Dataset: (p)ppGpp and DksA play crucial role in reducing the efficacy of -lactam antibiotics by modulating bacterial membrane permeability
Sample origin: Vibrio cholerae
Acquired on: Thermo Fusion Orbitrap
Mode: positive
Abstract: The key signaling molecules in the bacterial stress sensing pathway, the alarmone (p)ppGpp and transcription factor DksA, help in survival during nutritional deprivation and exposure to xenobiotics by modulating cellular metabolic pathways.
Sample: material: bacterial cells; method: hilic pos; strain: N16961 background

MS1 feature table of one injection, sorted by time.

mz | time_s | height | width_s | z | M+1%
466.1485 | 1148 | 6.1e3 | 37 | - | -
235.1905 | 1148 | 5.9e3 | 30 | - | -
410.7204 | 1150 | 5.6e3 | 55 | - | -
297.2173 | 1151 | 2.5e4 | 669 | 1 | 26
173.1173 | 1151 | 6.7e3 | 245 | - | -
274.2741 | 1151 | 5.9e3 | 37 | - | -
170.1176 | 1153 | 6.2e3 | 71 | - | -
134.0812 | 1155 | 9.3e3 | 206 | - | -
157.0860 | 1155 | 8.9e3 | 144 | - | -
324.7115 | 1155 | 5.5e3 | 9 | - | -
102.0551 | 1157 | 7.9e3 | 234 | - | -
127.0867 | 1157 | 6.8e3 | 210 | - | -
408.7229 | 1157 | 6.4e3 | 59 | - | -
186.1489 | 1157 | 6.2e3 | 39 | - | -
152.0707 | 1157 | 5.9e3 | 14 | - | -
173.0921 | 1157 | 5.9e3 | 103 | - | -
284.8054 | 1159 | 6.2e3 | 92 | - | -
255.2431 | 1159 | 6.2e3 | 190 | - | -
380.6725 | 1159 | 5.8e3 | 14 | - | -
195.1228 | 1160 | 1.7e4 | 14 | - | -
318.8427 | 1160 | 9.7e3 | 112 | - | -
272.2221 | 1160 | 8.0e3 | 18 | - | -
239.1490 | 1160 | 6.0e3 | 39 | - | -
194.1176 | 1162 | 5.4e4 | 767 | - | -
488.5507 | 1162 | 6.0e3 | 14 | - | -
297.2430 | 1164 | 1.0e4 | 12 | - | -
129.1023 | 1164 | 8.7e3 | 48 | - | -
295.2269 | 1164 | 6.4e3 | 7 | - | -
299.2581 | 1166 | 1.8e4 | 11 | - | -
375.0795 | 1166 | 1.4e4 | 7 | - | -
337.2140 | 1166 | 8.5e3 | 7 | - | -
537.1659 | 1166 | 6.1e3 | 23 | - | -
421.3222 | 1166 | 5.7e3 | 43 | - | -
389.0951 | 1167 | 4.4e4 | 7 | - | -
373.1212 | 1167 | 1.7e4 | 7 | - | -
463.0277 | 1167 | 1.5e4 | 7 | - | -
283.2246 | 1167 | 6.7e3 | 25 | - | -
133.0795 | 1167 | 5.5e3 | 62 | - | -
403.1107 | 1169 | 3.3e4 | 12 | - | -
477.0434 | 1169 | 1.1e4 | 7 | - | -
320.8401 | 1169 | 6.7e3 | 108 | - | -
302.8688 | 1169 | 5.5e3 | 16 | - | -
359.9880 | 1171 | 6.1e3 | 14 | - | -
110.0714 | 1171 | 6.1e3 | 43 | - | -
332.1623 | 1173 | 4.6e4 | 11 | - | -
818.3593 | 1173 | 2.8e4 | 7 | - | -
131.0816 | 1173 | 2.4e4 | 740 | - | -
176.0932 | 1173 | 1.5e4 | 44 | - | -
226.1802 | 1173 | 1.2e4 | 80 | - | -
490.2647 | 1173 | 1.1e4 | 11 | - | -
310.2014 | 1173 | 9.3e3 | 11 | - | -
600.4681 | 1174 | 6.8e4 | 9 | 1 | 33
484.2542 | 1174 | 6.1e4 | 11 | 1 | 26
644.4945 | 1174 | 5.6e4 | 9 | 1 | 31
702.5362 | 1174 | 5.6e4 | 9 | 1 | 49
746.5625 | 1174 | 3.9e4 | 9 | 1 | 30
688.5205 | 1174 | 3.4e4 | 7 | - | -
327.0082 | 1174 | 2.8e4 | 12 | - | -
732.5467 | 1174 | 2.7e4 | 9 | - | -
528.4108 | 1174 | 2.5e4 | 9 | - | -
484.3846 | 1174 | 2.4e4 | 5 | - | -
329.0052 | 1174 | 2.3e4 | 14 | - | -
572.4372 | 1174 | 2.2e4 | 7 | - | -
228.1958 | 1174 | 2.0e4 | 14 | - | -
790.5885 | 1174 | 1.9e4 | 9 | - | -
166.0863 | 1174 | 1.9e4 | 744 | - | -
194.1539 | 1174 | 1.7e4 | 16 | - | -
616.4634 | 1174 | 1.7e4 | 7 | - | -
620.4372 | 1174 | 1.5e4 | 7 | - | -
212.1645 | 1174 | 1.4e4 | 14 | - | -
330.2639 | 1174 | 1.2e4 | 12 | - | -
660.4894 | 1174 | 1.1e4 | 7 | - | -
332.2795 | 1174 | 9.8e3 | 7 | - | -
331.0022 | 1174 | 7.8e3 | 12 | - | -
137.1074 | 1174 | 7.4e3 | 288 | - | -
343.2955 | 1176 | 7.3e4 | 11 | 1 | 20
584.4733 | 1176 | 7.0e4 | 9 | 1 | 32
424.3633 | 1176 | 5.8e4 | 9 | - | -
628.4995 | 1176 | 4.9e4 | 9 | - | -
169.1336 | 1176 | 4.8e4 | 25 | - | -
205.0859 | 1176 | 4.6e4 | 12 | - | -
672.5258 | 1176 | 3.8e4 | 9 | 1 | 42
546.4002 | 1176 | 3.7e4 | 9 | 1 | 34
590.4264 | 1176 | 3.5e4 | 9 | - | -
380.3371 | 1176 | 3.0e4 | 9 | - | -
634.4525 | 1176 | 2.9e4 | 7 | - | -
716.5515 | 1176 | 2.7e4 | 9 | 1 | 30
238.1802 | 1176 | 2.4e4 | 11 | - | -
209.1648 | 1176 | 2.3e4 | 11 | - | -
346.2773 | 1176 | 2.3e4 | 9 | - | -
678.4787 | 1176 | 2.1e4 | 12 | - | -
440.3582 | 1176 | 2.0e4 | 7 | - | -
576.4106 | 1176 | 2.0e4 | 7 | - | -
547.3608 | 1176 | 2.0e4 | 7 | - | -
267.1720 | 1176 | 1.8e4 | 11 | - | -
278.1751 | 1176 | 1.8e4 | 11 | - | -
591.3869 | 1176 | 1.8e4 | 7 | - | -
503.3346 | 1176 | 1.8e4 | 7 | - | -
288.2533 | 1176 | 1.6e4 | 9 | - | -
459.3084 | 1176 | 1.4e4 | 7 | - | -
396.3320 | 1176 | 1.4e4 | 7 | - | -
532.3846 | 1176 | 1.4e4 | 9 | - | -
635.4132 | 1176 | 1.3e4 | 11 | - | -
760.5779 | 1176 | 1.3e4 | 7 | - | -
766.5305 | 1176 | 1.2e4 | 7 | - | -
381.2515 | 1176 | 1.2e4 | 7 | - | -
577.3710 | 1176 | 1.1e4 | 12 | - | -
498.4003 | 1176 | 1.1e4 | 7 | - | -
505.1837 | 1176 | 1.0e4 | 11 | - | -
294.2064 | 1176 | 9.9e3 | 9 | - | -
403.2327 | 1176 | 9.8e3 | 12 | - | -
368.2199 | 1176 | 9.4e3 | 11 | - | -
174.0774 | 1176 | 8.1e3 | 9 | - | -
173.0823 | 1176 | 8.0e3 | 18 | - | -
376.2596 | 1176 | 6.7e3 | 62 | - | -
282.2792 | 1176 | 5.9e3 | 48 | - | -
452.3947 | 1178 | 6.7e4 | 11 | 1 | 25
432.2381 | 1178 | 6.3e4 | 12 | 1 | 26
394.3529 | 1178 | 6.0e4 | 9 | 1 | 23
293.1747 | 1178 | 5.1e4 | 11 | 1 | 21
473.2647 | 1178 | 4.2e4 | 11 | 1 | 24
408.3684 | 1178 | 3.9e4 | 9 | - | -
149.0598 | 1178 | 3.8e4 | 9 | - | -
343.1541 | 1178 | 3.3e4 | 9 | - | -
502.3739 | 1178 | 3.1e4 | 9 | - | -
307.1904 | 1178 | 3.1e4 | 11 | - | -
371.3266 | 1178 | 3.1e4 | 9 | - | -
208.1696 | 1178 | 2.7e4 | 11 | - | -
360.1806 | 1178 | 2.6e4 | 9 | - | -
458.3477 | 1178 | 2.2e4 | 7 | - | -
364.3422 | 1178 | 2.1e4 | 9 | - | -
210.1853 | 1178 | 2.1e4 | 11 | - | -
191.1040 | 1178 | 1.9e4 | 41 | - | -
237.1962 | 1178 | 1.7e4 | 14 | - | -
331.1307 | 1178 | 1.5e4 | 7 | - | -
701.0057 | 1178 | 1.5e4 | 9 | - | -
223.0965 | 1178 | 1.4e4 | 11 | - | -
272.2584 | 1178 | 1.3e4 | 9 | - | -
316.2847 | 1178 | 1.2e4 | 7 | - | -
458.3840 | 1178 | 1.1e4 | 11 | - | -
561.3763 | 1178 | 9.1e3 | 7 | - | -
314.2691 | 1178 | 8.8e3 | 20 | - | -
402.2121 | 1178 | 6.7e3 | 11 | - | -
332.1493 | 1180 | 4.6e4 | 9 | - | -
353.0787 | 1180 | 4.4e4 | 11 | - | -
315.1227 | 1180 | 4.1e4 | 9 | - | -
163.0754 | 1180 | 3.3e4 | 9 | - | -
352.3211 | 1180 | 2.5e4 | 11 | - | -
306.3003 | 1180 | 1.9e4 | 25 | - | -
507.2279 | 1180 | 1.7e4 | 7 | - | -
381.1099 | 1180 | 1.7e4 | 7 | - | -
402.9556 | 1180 | 1.7e4 | 9 | - | -
318.2064 | 1180 | 1.7e4 | 9 | - | -
404.9557 | 1180 | 1.6e4 | 11 | - | -
428.3372 | 1180 | 1.5e4 | 11 | - | -
88.0217 | 1180 | 1.4e4 | 16 | - | -
148.0250 | 1180 | 1.3e4 | 9 | - | -
399.3582 | 1180 | 1.3e4 | 7 | - | -
303.2894 | 1180 | 1.3e4 | 7 | - | -
269.0269 | 1180 | 1.2e4 | 7 | - | -
300.2898 | 1180 | 1.2e4 | 9 | - | -
699.0066 | 1180 | 1.2e4 | 9 | - | -
313.1434 | 1180 | 1.1e4 | 7 | - | -
310.3105 | 1180 | 1.0e4 | 14 | - | -
356.3160 | 1180 | 9.9e3 | 7 | - | -
320.3159 | 1180 | 8.7e3 | 21 | - | -
322.1802 | 1180 | 8.5e3 | 7 | - | -
410.3743 | 1180 | 7.7e3 | 7 | - | -
134.0713 | 1180 | 7.4e3 | 41 | - | -
251.9811 | 1182 | 6.9e4 | 14 | - | -
338.3418 | 1182 | 6.3e4 | 16 | 1 | 27
367.2381 | 1182 | 5.9e4 | 11 | 1 | 26
384.3473 | 1182 | 5.4e4 | 12 | 1 | 24
394.3083 | 1182 | 4.4e4 | 14 | 1 | 26
125.1074 | 1182 | 4.3e4 | 16 | - | -
409.2716 | 1182 | 4.2e4 | 14 | 1 | 24
429.2403 | 1182 | 3.9e4 | 12 | 1 | 37
388.3422 | 1182 | 3.7e4 | 12 | 1 | 23
414.4055 | 1182 | 3.2e4 | 14 | 1 | 24
253.9796 | 1182 | 3.1e4 | 14 | - | -
422.3032 | 1182 | 2.7e4 | 16 | 1 | 26
442.4005 | 1182 | 1.8e4 | 18 | - | -
449.3375 | 1182 | 1.1e4 | 12 | - | -
361.9813 | 1182 | 8.5e3 | 20 | - | -
336.3261 | 1182 | 8.0e3 | 12 | - | -
416.3737 | 1182 | 7.4e3 | 16 | - | -
224.1070 | 1183 | 1.3e4 | 9 | - | -
235.1230 | 1183 | 1.2e4 | 7 | - | -
97.0762 | 1183 | 1.1e4 | 50 | - | -
457.2716 | 1183 | 1.0e4 | 32 | - | -
122.0965 | 1183 | 9.8e3 | 20 | - | -
111.0666 | 1183 | 9.3e3 | 36 | - | -
399.3470 | 1183 | 7.8e3 | 16 | - | -
311.1642 | 1183 | 7.5e3 | 7 | - | -
641.4446 | 1183 | 7.2e3 | 9 | - | -
150.1125 | 1185 | 2.2e4 | 217 | - | -
447.3470 | 1185 | 1.1e4 | 18 | - | -
384.7721 | 1185 | 9.4e3 | 12 | - | -
562.6273 | 1185 | 6.7e3 | 75 | - | -
353.2224 | 1187 | 4.8e4 | 14 | 1 | 24
